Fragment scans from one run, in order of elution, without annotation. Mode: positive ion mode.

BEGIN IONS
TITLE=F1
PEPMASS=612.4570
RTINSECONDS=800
283.1410 100
396.0089 29
550.1497 19
284.2224 19
595.3731 18
508.1921 15
506.1906 15
492.0976 14
311.1941 9
255.1269 8
397.0388 8
551.2126 7
592.4127 6
507.1701 6
509.2074 5
300.0126 5
436.1851 4
479.0481 4
478.1225 3
594.6056 3
334.0677 3
366.0936 3
END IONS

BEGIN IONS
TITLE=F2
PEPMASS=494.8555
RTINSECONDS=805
270.2111 100
477.1511 68
478.0231 21
271.2006 20
183.9281 9
176.9282 8
463.0844 8
191.9907 8
380.9352 7
449.1365 6
427.0990 6
492.2731 5
461.1420 5
282.8030 5
336.1156 4
477.6881 4
242.3059 4
269.2405 4
424.9912 4
405.0139 4
207.0313 3
292.9592 3
END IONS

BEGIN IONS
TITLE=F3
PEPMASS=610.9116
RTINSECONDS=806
283.1437 100
552.1470 31
436.0597 29
464.0399 21
553.1746 14
284.0568 12
311.1274 11
310.2411 10
436.9890 7
282.2122 6
465.0154 5
524.1459 5
591.6633 5
377.9837 5
255.1521 5
522.1406 4
590.5116 4
497.1686 4
284.1885 4
328.1650 4
395.9700 3
462.1330 3
END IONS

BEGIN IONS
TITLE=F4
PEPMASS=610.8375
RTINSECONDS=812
464.0536 100
552.1698 85
283.1656 32
522.1363 31
465.0366 28
553.1957 22
396.0102 15
523.1519 12
526.2045 10
378.0340 9
436.0240 7
528.1639 7
466.0822 6
463.0653 5
527.1952 4
311.1716 4
524.1906 4
529.2445 4
554.1481 4
396.9832 4
284.2136 3
283.8984 3
END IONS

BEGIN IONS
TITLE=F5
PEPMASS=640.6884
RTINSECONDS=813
283.1265 100
284.1174 32
638.5030 28
311.1434 24
620.3130 15
502.1967 14
493.1499 13
300.9908 12
578.1156 11
271.0884 11
312.9736 11
621.1745 11
595.2591 11
318.0845 10
579.9304 10
576.6487 10
359.8561 10
547.6824 9
479.1859 9
439.9905 9
629.6160 9
381.3345 9
END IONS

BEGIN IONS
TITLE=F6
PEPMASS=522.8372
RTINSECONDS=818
298.2277 100
270.2090 96
271.2214 23
299.2065 23
268.2396 10
296.1356 5
502.4275 4
505.0367 3
505.3084 3
480.9401 3
272.2548 2
501.4921 2
420.0529 2
498.4687 2
440.9073 2
END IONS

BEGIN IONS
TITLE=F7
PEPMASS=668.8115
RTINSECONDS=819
311.1688 100
283.1372 76
312.1765 13
284.1636 13
633.4123 5
386.2086 2
END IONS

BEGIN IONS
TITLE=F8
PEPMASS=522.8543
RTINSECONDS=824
298.2310 100
270.2207 87
503.2123 10
299.2194 10
504.1492 8
505.3533 7
311.0760 6
501.5785 6
481.9925 5
493.2424 5
465.1273 4
287.2749 4
453.1158 4
252.8971 4
520.6212 4
452.1467 3
403.0235 3
271.0908 3
275.9906 3
495.3036 3
494.3033 3
504.9780 3
END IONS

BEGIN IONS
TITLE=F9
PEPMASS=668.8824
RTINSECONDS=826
283.1800 100
311.1592 98
284.0878 21
312.1001 19
648.4304 13
666.5394 10
309.1224 10
621.2822 9
481.1360 8
549.1592 8
347.0229 8
633.5049 7
285.0239 7
352.9645 6
357.2502 6
631.3344 6
385.2328 6
651.4092 5
345.0729 5
455.0245 5
219.0529 5
338.1837 5
END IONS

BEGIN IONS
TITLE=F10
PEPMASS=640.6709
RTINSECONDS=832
311.1877 100
283.0981 89
623.4123 59
427.0258 54
285.1334 42
312.2120 33
620.4711 32
284.2640 32
435.2297 31
567.3213 27
329.1425 22
341.0648 22
188.7996 21
389.0586 20
371.0768 20
602.5818 20
409.1576 19
522.2167 18
339.0741 17
322.1373 17
594.0687 17
603.2998 17
END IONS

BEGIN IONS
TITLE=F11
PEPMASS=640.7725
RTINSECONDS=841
311.1195 100
227.0894 86
605.2939 53
217.0055 52
623.3536 50
358.1412 49
283.1705 49
573.2277 44
334.9738 41
357.0093 40
449.1666 35
292.1228 34
629.6578 33
575.7419 31
269.0531 29
558.4510 29
603.2787 29
359.0435 29
429.1148 29
593.3037 26
294.0532 24
312.1881 23
END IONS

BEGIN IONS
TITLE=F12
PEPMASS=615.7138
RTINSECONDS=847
335.0422 100
557.3416 73
194.9946 26
336.1183 16
558.2435 14
414.9614 9
596.2729 7
597.3346 6
559.3169 5
390.1469 4
358.9831 4
490.1151 4
595.3843 4
332.9663 4
357.8421 4
415.1329 4
498.2719 3
574.5234 3
415.9057 3
569.2719 3
571.4214 3
244.9608 3
END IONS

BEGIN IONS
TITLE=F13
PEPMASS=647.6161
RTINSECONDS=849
645.4018 100
513.1935 19
418.9530 18
514.1788 13
515.2362 11
333.0037 9
334.9532 8
262.9042 8
385.1863 6
600.2524 6
427.1267 6
527.2894 6
591.3443 5
547.1887 5
627.4741 5
441.1282 5
609.4189 5
628.4450 5
578.2405 5
487.1820 5
581.1845 5
459.0969 4
END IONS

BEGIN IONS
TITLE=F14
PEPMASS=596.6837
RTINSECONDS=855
579.3528 100
580.3196 26
327.0196 11
341.0943 5
384.9897 4
491.2921 4
176.9711 3
END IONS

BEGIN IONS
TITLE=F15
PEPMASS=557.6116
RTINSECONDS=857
537.2933 100
538.2903 32
536.3245 11
371.9535 9
454.9719 8
356.0220 6
514.2719 6
555.4022 6
328.1339 4
552.5377 4
474.1371 4
539.4085 4
455.7152 4
276.1872 4
551.6351 4
520.3656 3
304.8700 3
457.0529 3
327.0562 3
328.8656 3
538.8833 3
371.1950 3
END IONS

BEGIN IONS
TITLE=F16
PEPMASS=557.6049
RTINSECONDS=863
539.1273 100
370.9706 71
301.2130 63
529.6464 47
401.0851 47
509.0845 45
495.2326 38
307.3386 35
541.3668 35
270.9592 34
537.1271 34
190.0531 30
305.0005 29
239.0923 29
347.0531 28
402.1155 28
538.2227 27
456.3219 27
291.0281 27
339.1201 26
365.1471 25
274.9935 24
END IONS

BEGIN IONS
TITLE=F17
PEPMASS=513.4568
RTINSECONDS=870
326.9637 100
443.0776 87
444.1794 78
175.0305 76
494.8978 73
495.2814 55
252.0845 41
464.0844 37
436.2610 35
298.3655 35
228.1779 34
468.4598 29
358.3656 28
436.0917 24
471.0843 24
478.9904 24
433.3652 23
283.0534 22
446.7404 21
432.1153 20
494.2094 19
496.1534 19
END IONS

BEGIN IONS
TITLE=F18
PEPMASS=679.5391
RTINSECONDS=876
323.0572 100
379.0817 55
321.1411 48
256.1371 25
642.3476 24
563.1166 20
377.0438 19
291.0946 15
659.3033 15
385.0218 15
533.2848 14
353.9280 14
324.1475 13
537.3354 13
635.4909 13
619.5172 12
677.3813 11
651.3986 11
419.9286 11
381.0219 11
649.4907 11
505.1620 10
END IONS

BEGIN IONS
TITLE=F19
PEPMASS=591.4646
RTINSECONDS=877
574.4484 100
572.4504 94
572.8401 63
255.2408 62
573.3601 61
447.1670 55
589.4304 51
405.0965 49
247.1098 43
334.9334 37
554.3658 36
404.2535 35
197.9907 34
339.2406 33
571.2983 32
521.8660 31
573.1176 31
333.0312 30
286.0533 30
448.8973 29
479.1468 27
378.9282 27
END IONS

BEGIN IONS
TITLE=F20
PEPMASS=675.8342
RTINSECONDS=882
541.1976 100
389.0037 53
418.9941 52
657.4175 23
645.1871 21
656.3624 20
658.3452 16
611.4305 15
391.0469 15
631.6168 15
248.9592 15
673.4854 13
563.1209 13
420.0030 13
655.4358 12
543.2096 12
592.3342 11
283.0232 11
671.7409 10
502.3034 10
477.2431 10
350.0475 9
END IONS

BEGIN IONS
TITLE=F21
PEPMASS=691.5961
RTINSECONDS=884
689.4118 100
336.0224 84
626.2098 80
445.0594 80
561.2095 79
673.4648 77
572.2736 75
592.3972 74
442.8970 73
627.4250 64
689.5971 61
463.0268 53
435.0220 51
675.6320 50
518.2908 50
525.1297 48
654.3458 48
405.0344 41
566.4904 40
617.4461 40
503.1776 39
463.2005 38
END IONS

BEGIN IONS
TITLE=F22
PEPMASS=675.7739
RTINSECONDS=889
673.5170 100
418.9955 30
336.0707 28
460.0362 21
375.0739 21
656.3970 20
612.3664 20
336.9185 18
589.2760 17
503.0531 16
471.1860 15
593.3036 15
600.5290 15
407.0530 14
543.1567 14
339.1114 14
563.2056 13
427.9120 13
511.3031 12
377.1571 12
657.3349 11
541.3268 11
END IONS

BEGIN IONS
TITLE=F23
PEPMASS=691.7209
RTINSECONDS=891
577.2817 100
689.4530 95
678.4045 49
358.9284 47
551.4867 47
517.1387 45
391.0417 44
411.1167 38
334.9805 32
664.2132 32
656.2095 31
656.4004 30
571.3317 28
549.3657 28
617.2722 25
573.2778 25
646.6164 23
545.2983 22
463.1937 21
349.9906 20
271.0251 20
555.2091 20
END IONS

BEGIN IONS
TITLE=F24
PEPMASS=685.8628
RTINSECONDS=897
640.3139 100
665.2628 73
357.1087 59
615.5112 50
495.1468 50
665.0622 37
619.3345 34
667.2960 31
663.8048 30
666.1086 28
558.2720 28
628.3970 25
683.3980 25
681.4496 24
667.5931 23
306.9593 23
640.0559 22
662.1476 21
434.1774 21
665.4293 21
666.7732 21
269.8343 20
END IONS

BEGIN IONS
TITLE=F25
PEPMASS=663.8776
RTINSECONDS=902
607.3177 100
551.2484 86
552.2366 31
495.1450 30
608.2600 24
496.1129 17
END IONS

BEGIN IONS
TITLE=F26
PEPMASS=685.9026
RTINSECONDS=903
418.9282 100
640.3365 94
232.7407 71
618.4617 62
529.1776 61
639.9592 54
637.2095 47
656.3994 40
668.4901 27
642.3958 26
641.2719 25
669.2104 21
445.0844 14
683.3340 13
402.1149 9
683.5126 6
592.1366 6
680.4567 6
END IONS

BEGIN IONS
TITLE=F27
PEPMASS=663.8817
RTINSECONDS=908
551.2606 100
607.3062 97
552.2333 33
495.1602 30
608.2666 22
496.1600 19
END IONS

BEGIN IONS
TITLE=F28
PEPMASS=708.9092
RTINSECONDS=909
663.4114 100
607.3545 41
664.3146 38
608.3494 20
663.6727 13
551.2938 5
552.1900 2
END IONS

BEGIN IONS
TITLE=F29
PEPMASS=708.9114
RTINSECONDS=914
663.4084 100
664.3627 36
607.3239 34
608.3245 24
552.2415 4
551.1732 2
END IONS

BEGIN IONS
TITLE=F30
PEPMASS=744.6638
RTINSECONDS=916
663.3915 100
664.3322 48
665.3782 19
607.2537 14
608.3553 8
607.4202 6
720.0546 5
551.1780 4
728.0532 4
529.2719 3
742.3076 3
634.3041 3
675.3971 3
715.8581 2
661.8430 2
605.8029 2
741.6077 2
463.1784 2
501.0529 2
END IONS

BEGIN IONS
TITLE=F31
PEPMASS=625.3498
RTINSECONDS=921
425.1480 100
623.3394 76
426.0730 53
587.3718 45
607.4169 40
579.2946 40
235.9906 36
485.3976 34
380.9944 28
400.0844 27
608.5898 25
564.2094 25
368.6852 24
370.0048 24
540.9594 22
589.5256 21
547.4313 19
343.1100 19
339.0547 19
392.0216 18
220.8687 18
450.1154 17
END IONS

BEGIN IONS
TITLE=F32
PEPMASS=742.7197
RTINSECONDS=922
663.3986 100
664.3997 51
608.3807 19
607.1088 15
444.9918 11
607.3572 10
551.1897 9
722.4669 7
429.0272 7
461.0458 7
536.2406 7
608.0120 6
654.9907 5
507.3065 5
541.2097 5
599.4829 5
664.1251 5
684.4598 4
554.2408 4
350.9598 4
704.2098 4
493.1159 4
END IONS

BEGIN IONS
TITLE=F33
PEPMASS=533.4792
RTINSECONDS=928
253.0338 100
471.0717 12
254.0319 11
206.9557 6
514.3025 6
452.2107 6
471.3774 5
277.1015 5
531.1322 5
255.2111 5
515.1555 4
487.5218 4
411.2737 4
403.1047 4
449.0452 4
369.0968 3
230.9592 3
344.8983 3
516.2404 3
370.1551 3
497.4284 3
399.1154 3
END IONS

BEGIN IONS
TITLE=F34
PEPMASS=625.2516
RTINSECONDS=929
519.3306 100
623.4158 89
520.3456 65
276.9745 47
547.4857 46
548.3063 45
547.2583 44
608.3030 27
391.1779 22
605.4124 21
560.2979 21
578.3037 18
587.5531 18
384.9593 17
579.1349 17
546.5896 17
510.1784 15
313.0220 14
316.0760 14
410.1784 13
607.1526 13
553.5770 13
END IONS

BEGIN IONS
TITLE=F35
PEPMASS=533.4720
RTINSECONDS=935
252.9585 100
515.2153 45
514.4518 43
253.1316 39
471.0350 24
268.9593 24
311.1782 22
487.2692 21
349.7722 20
426.9903 19
516.3332 17
496.3338 16
207.0532 15
150.0531 12
211.0216 12
513.3733 11
473.2099 10
253.8966 10
407.0986 9
514.0840 9
488.2090 8
421.2714 8
END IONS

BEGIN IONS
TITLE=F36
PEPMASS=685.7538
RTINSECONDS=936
683.3918 100
272.8969 63
639.4271 55
667.3642 54
669.6461 53
617.4839 52
542.1174 49
668.3463 45
493.4590 43
444.5095 40
309.2092 40
598.1157 34
612.3032 29
620.3029 28
545.0842 28
458.9594 24
452.1473 23
551.2722 23
487.3654 23
669.2523 22
278.9903 22
640.2319 21
END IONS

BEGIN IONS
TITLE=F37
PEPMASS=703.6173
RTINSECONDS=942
388.9700 100
569.2646 57
685.3780 57
701.4538 42
503.1176 38
418.9580 23
566.1489 18
673.5292 18
655.4597 15
259.9282 14
570.3394 14
701.5961 14
533.8682 12
296.8346 12
530.1467 12
525.3344 12
575.3342 12
417.2717 12
686.2158 12
617.3033 12
364.0215 11
601.4283 11
END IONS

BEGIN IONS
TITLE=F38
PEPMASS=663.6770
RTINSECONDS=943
551.1794 100
607.2218 71
608.3394 43
495.1192 31
552.1685 25
549.1322 19
542.5846 15
496.0415 14
577.3273 13
267.0172 13
550.8148 10
481.2720 10
335.9482 9
643.4792 9
519.3032 9
550.4285 8
530.2728 8
431.1450 8
615.4472 7
495.2256 7
651.1789 6
618.3993 6
END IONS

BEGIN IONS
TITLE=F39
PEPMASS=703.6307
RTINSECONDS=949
701.5073 100
548.2718 35
264.8669 32
571.5219 30
418.9595 30
531.3545 29
431.1469 29
565.1776 26
502.9324 25
446.1778 25
587.3348 24
453.3355 22
489.1473 22
503.1259 20
615.3690 20
557.3037 20
364.0216 19
560.3662 18
673.3347 18
664.4279 18
591.1792 17
603.4291 17
END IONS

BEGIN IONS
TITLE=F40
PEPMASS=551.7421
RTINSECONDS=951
298.2912 100
295.0530 47
335.6501 43
532.1505 39
413.2092 28
308.3344 28
394.8345 26
348.8362 21
535.2579 20
255.1778 19
250.0249 18
440.2097 18
533.4020 17
200.0219 17
188.8346 17
294.2093 16
533.2085 16
314.1155 15
463.3030 14
519.4592 14
229.9590 13
473.2089 13
END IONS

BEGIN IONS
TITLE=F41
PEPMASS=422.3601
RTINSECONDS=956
336.1430 100
134.0055 40
337.0483 33
322.1059 22
134.8663 19
149.0457 16
148.0565 12
350.0224 10
288.1876 8
405.2093 7
195.9868 6
364.0298 6
364.1967 5
289.1471 5
274.1369 5
210.0843 5
376.9589 4
204.0842 4
352.9904 4
297.0866 4
337.2692 4
338.3969 4
END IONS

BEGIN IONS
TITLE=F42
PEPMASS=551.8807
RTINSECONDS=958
485.2069 100
298.1825 92
533.2034 69
507.1686 46
496.1479 42
490.1776 32
326.1468 30
311.1157 30
330.9908 28
424.3026 26
491.4901 24
296.1780 23
514.4282 22
277.9904 22
483.0841 21
550.3026 19
418.9592 17
326.8339 17
334.9903 16
235.0219 14
216.8638 13
447.0231 13
END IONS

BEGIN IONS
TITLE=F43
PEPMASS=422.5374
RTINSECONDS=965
336.0834 100
134.0623 55
337.0795 31
148.0674 14
296.0603 11
322.0829 9
338.1464 6
323.1639 6
349.9820 4
169.9555 4
350.1831 4
351.2202 4
135.0219 4
196.1470 3
211.0787 2
163.1137 2
120.9317 2
297.1089 2
END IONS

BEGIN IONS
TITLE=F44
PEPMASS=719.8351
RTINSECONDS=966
281.0798 100
391.1155 87
463.1241 59
490.1780 49
407.1767 43
583.2404 41
672.3002 38
672.8971 38
673.2950 37
660.5216 37
288.8347 36
641.2407 36
652.4078 35
587.5221 33
590.0842 32
605.3347 32
670.2725 31
654.3031 29
517.1783 29
637.4287 26
510.1469 22
657.5847 17
END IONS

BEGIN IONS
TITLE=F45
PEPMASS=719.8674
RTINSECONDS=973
281.1278 100
571.9647 43
672.4586 35
673.3752 34
307.0219 33
671.4850 33
565.3342 33
677.7448 32
503.9909 30
691.5530 23
491.2089 20
677.4919 19
438.9903 19
582.2405 19
634.3365 17
278.8967 17
419.0867 16
348.1183 16
399.9279 15
461.0551 15
659.9278 15
475.1522 14
END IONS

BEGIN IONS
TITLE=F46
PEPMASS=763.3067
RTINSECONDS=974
682.3107 100
505.2717 26
681.3786 26
581.5843 25
666.9211 23
683.3766 21
500.3030 21
591.3036 20
321.0844 20
634.4282 20
684.4280 19
525.1791 19
512.1255 19
620.1780 18
481.1782 17
582.4591 15
703.5538 15
648.1804 15
675.4903 14
723.3662 13
482.0839 12
682.8120 11
END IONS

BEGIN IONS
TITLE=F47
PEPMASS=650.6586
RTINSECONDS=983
255.0949 100
269.0992 55
632.4252 40
527.2590 39
389.0531 38
481.1289 36
536.0842 27
230.9907 26
504.1927 22
394.9908 22
580.2686 21
493.2098 20
212.8664 20
563.3564 19
336.0219 18
422.0920 17
361.2101 17
549.3030 15
333.0528 15
271.0220 14
590.5216 14
507.4906 13
END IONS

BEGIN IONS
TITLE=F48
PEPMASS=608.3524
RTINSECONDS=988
227.1547 100
255.0555 43
199.0345 30
228.1613 28
588.3528 23
508.3343 22
461.1261 22
606.5354 19
256.0885 17
442.8345 17
606.2953 14
509.0535 13
233.8347 12
496.1466 12
218.9594 11
475.1690 11
394.2410 11
447.3134 10
535.4301 10
526.3029 10
283.0846 9
495.1989 9
END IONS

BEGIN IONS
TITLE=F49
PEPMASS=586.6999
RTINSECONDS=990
530.2317 100
474.1400 75
475.1884 31
531.2281 23
335.0161 4
371.0862 2
END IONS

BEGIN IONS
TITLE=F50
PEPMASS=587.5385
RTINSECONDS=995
334.9916 100
530.2338 88
474.1395 57
475.1968 31
531.2332 23
336.0555 19
281.1297 17
445.0311 8
568.0306 6
445.2618 5
238.9282 5
528.3033 4
543.3545 4
420.0844 4
386.9904 4
297.0284 4
532.3484 3
418.0869 3
480.2716 2
365.2406 2
290.9906 2
571.3339 2
END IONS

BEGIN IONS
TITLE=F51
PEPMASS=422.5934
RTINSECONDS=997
336.1451 100
337.1425 26
148.0474 26
350.2383 11
161.9510 8
379.2092 7
337.9984 6
405.3061 6
194.9279 6
378.1155 5
133.9683 5
322.1946 5
336.6545 5
120.0543 5
308.0064 5
349.8652 3
190.0220 3
146.9903 2
351.2238 2
338.3145 2
END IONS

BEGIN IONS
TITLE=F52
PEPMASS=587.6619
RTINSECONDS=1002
474.1898 100
335.0604 57
530.2292 56
281.1523 44
372.0373 29
280.8832 24
531.2628 17
585.5532 16
531.8660 15
430.9290 12
270.9593 11
459.0438 10
325.1201 10
400.9906 10
475.1170 10
571.3032 9
491.3030 8
395.1448 8
544.3967 8
218.9280 8
487.3374 7
177.1152 7
END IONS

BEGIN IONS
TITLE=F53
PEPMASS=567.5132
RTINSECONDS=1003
547.1646 100
549.3444 98
548.4318 81
297.2093 75
324.0228 58
548.1468 53
483.3344 46
521.2158 45
340.8967 39
367.0302 36
311.1530 36
264.0218 34
349.8974 33
462.9769 31
523.4930 30
298.2611 30
333.9288 30
429.0840 29
519.4288 26
397.1152 25
332.1152 25
530.2719 25
END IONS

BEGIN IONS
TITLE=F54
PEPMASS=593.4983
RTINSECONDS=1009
339.0119 100
591.3291 43
461.1471 43
424.8968 42
446.9911 39
353.9612 36
355.0531 36
369.0222 35
420.9280 35
509.2055 33
379.0842 33
575.4263 27
251.1156 26
270.9593 25
324.2275 25
574.2155 25
564.3350 24
457.1468 23
481.3969 23
577.3654 22
268.2718 20
538.3967 20
END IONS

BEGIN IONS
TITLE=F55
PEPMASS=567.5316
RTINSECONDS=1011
425.1155 100
327.1472 91
549.2344 81
487.2095 78
510.1781 76
548.4624 76
548.2996 74
565.2103 70
251.0219 62
329.0853 58
439.0219 49
196.9282 49
254.8967 46
522.4016 44
311.1301 42
172.9702 39
480.1521 36
521.3964 36
310.1470 34
518.8345 34
485.0531 34
396.3035 33
END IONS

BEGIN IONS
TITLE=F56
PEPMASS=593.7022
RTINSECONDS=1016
339.0057 100
533.1483 86
213.0217 83
547.3113 65
199.0842 61
538.4547 60
574.1201 47
576.9914 46
536.5216 39
546.0237 38
510.0537 37
574.3586 37
517.0032 37
284.8034 36
369.1234 35
462.1466 34
487.1780 34
392.0535 32
562.6776 31
503.3345 27
369.2731 25
591.4053 25
END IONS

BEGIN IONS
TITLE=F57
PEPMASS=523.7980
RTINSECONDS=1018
478.0845 100
270.2427 70
272.9908 48
298.2408 40
286.9282 38
337.0840 36
161.0835 30
507.4592 30
310.8652 26
295.0216 19
406.0835 19
248.9268 15
326.8947 13
506.2077 13
284.9273 12
454.2405 11
285.2145 7
506.4062 7
476.9541 7
505.3637 5
441.8262 3
END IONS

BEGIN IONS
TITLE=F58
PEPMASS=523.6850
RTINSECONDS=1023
270.2094 100
298.1472 81
479.3153 47
476.2405 46
296.1780 41
283.0530 36
503.3341 35
502.1786 30
506.2724 27
200.0838 25
240.0529 23
440.2080 15
463.0824 13
495.3336 11
480.1110 7
409.1108 6
END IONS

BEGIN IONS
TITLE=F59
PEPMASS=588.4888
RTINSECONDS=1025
543.3121 100
543.5366 41
544.3749 28
281.1176 28
186.9908 25
253.0917 22
569.2098 19
283.2241 15
530.3285 11
508.1156 9
253.2407 9
504.1530 9
560.4905 9
556.5534 8
218.9595 8
571.3058 8
311.1778 8
504.9283 7
545.2720 7
358.0220 7
397.2404 6
285.1468 6
END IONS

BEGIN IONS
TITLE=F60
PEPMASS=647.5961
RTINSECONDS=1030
527.2327 100
528.2335 48
567.3220 11
527.4247 11
529.3268 10
460.1273 9
362.0220 9
627.5220 8
255.0216 7
371.0538 7
408.3366 6
307.0533 6
276.8344 6
294.1160 5
441.9594 5
227.0347 5
548.0884 5
630.3666 5
603.4935 5
545.2664 4
234.9907 4
506.9286 4
END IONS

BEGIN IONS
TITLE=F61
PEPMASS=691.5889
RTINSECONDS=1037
571.3129 100
572.3429 41
551.4219 18
391.1180 8
611.3035 7
573.4197 6
228.0843 6
626.4127 6
608.4372 5
580.2728 5
643.3504 5
295.0472 5
604.4290 5
238.8656 5
577.2825 5
284.1784 5
349.9314 4
409.0417 4
647.0992 4
442.1154 4
269.0531 4
323.1467 4
END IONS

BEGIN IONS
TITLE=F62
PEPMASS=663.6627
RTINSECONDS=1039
551.2607 100
607.3602 73
495.1406 42
608.3510 42
552.1200 28
582.2465 21
384.2102 18
549.1677 18
523.3129 17
437.8742 17
381.3344 17
550.2385 15
636.0533 15
407.4644 15
336.0955 14
489.1778 14
272.9910 13
645.4173 12
361.2717 12
617.4301 11
351.4031 11
282.9907 11
END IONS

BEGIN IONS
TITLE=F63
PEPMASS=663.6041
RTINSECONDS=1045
551.1948 100
607.2947 87
608.2179 38
552.2898 36
495.2185 28
496.0654 28
495.0070 26
549.3066 23
550.1786 22
507.9424 21
245.1474 21
648.0847 19
351.2444 18
558.0239 17
643.6763 16
608.3384 14
618.3655 13
523.3658 13
535.2729 12
437.3029 12
640.8659 11
581.4678 11
END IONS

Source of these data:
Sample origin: Fungi
Instrument: amaZon X
Preparation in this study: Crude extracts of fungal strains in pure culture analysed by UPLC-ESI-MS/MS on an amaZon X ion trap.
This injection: method: UPLC-ESI-MS/MS, amaZon X; setting: root endosphere isolate; material: crude extract of pure fungal culture
Data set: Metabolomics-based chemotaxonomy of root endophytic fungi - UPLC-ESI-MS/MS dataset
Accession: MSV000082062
